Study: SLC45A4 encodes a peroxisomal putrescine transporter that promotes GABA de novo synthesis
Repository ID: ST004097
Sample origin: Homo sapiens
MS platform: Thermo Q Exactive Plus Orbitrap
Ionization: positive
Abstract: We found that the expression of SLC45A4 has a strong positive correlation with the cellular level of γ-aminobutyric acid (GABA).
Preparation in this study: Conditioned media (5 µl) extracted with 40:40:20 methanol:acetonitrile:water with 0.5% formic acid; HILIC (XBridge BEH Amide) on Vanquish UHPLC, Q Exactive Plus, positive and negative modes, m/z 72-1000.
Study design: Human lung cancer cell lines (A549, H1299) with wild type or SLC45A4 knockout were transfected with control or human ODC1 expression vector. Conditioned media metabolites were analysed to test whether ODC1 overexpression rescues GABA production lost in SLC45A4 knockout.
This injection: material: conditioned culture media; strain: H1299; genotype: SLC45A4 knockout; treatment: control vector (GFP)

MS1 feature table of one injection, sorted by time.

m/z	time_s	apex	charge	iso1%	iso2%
252.207	120	5.6e4	-	-	-
264.164	120	5.4e4	-	-	-
156.113	120	5.3e4	-	-	-
226.165	120	5.2e4	-	-	-
343.296	120	5.0e4	-	-	-
204.071	120	4.9e4	-	-	-
267.196	120	4.9e4	-	-	-
208.935	120	4.5e4	-	-	-
270.155	120	2.6e5	-	-	-
182.081	120	1.9e5	-	-	-
160.043	120	1.8e5	-	-	-
150.055	120	1.6e5	-	-	-
395.239	120	1.5e5	-	-	-
349.122	120	1.5e5	-	-	-
763.492	120	1.5e5	2	85	-
182.118	120	1.3e5	-	-	-
275.110	120	1.3e5	-	-	-
191.092	120	1.1e5	-	-	-
321.131	120	1.1e5	-	-	-
680.443	120	1.1e5	-	-	-
240.181	120	9.0e4	-	-	-
253.128	120	8.9e4	-	-	-
326.196	120	8.7e4	-	-	-
316.176	120	7.1e4	-	-	-
153.103	120	6.3e4	-	-	-
245.136	120	5.1e4	-	-	-
371.252	120	5.0e4	-	-	-
359.327	120	4.9e4	-	-	-
399.249	120	2.7e5	-	-	-
358.207	120	2.6e5	-	-	-
138.092	120	2.5e5	-	-	-
421.260	120	2.4e5	2	39	-
335.106	120	2.1e5	-	-	-
428.250	120	1.9e5	-	-	-
377.234	120	1.9e5	2	45	-
231.084	120	1.9e5	-	-	-
297.218	120	1.8e5	-	-	-
696.438	120	1.7e5	-	-	-
741.480	120	1.7e5	2	66	-
592.391	120	1.6e5	-	-	-
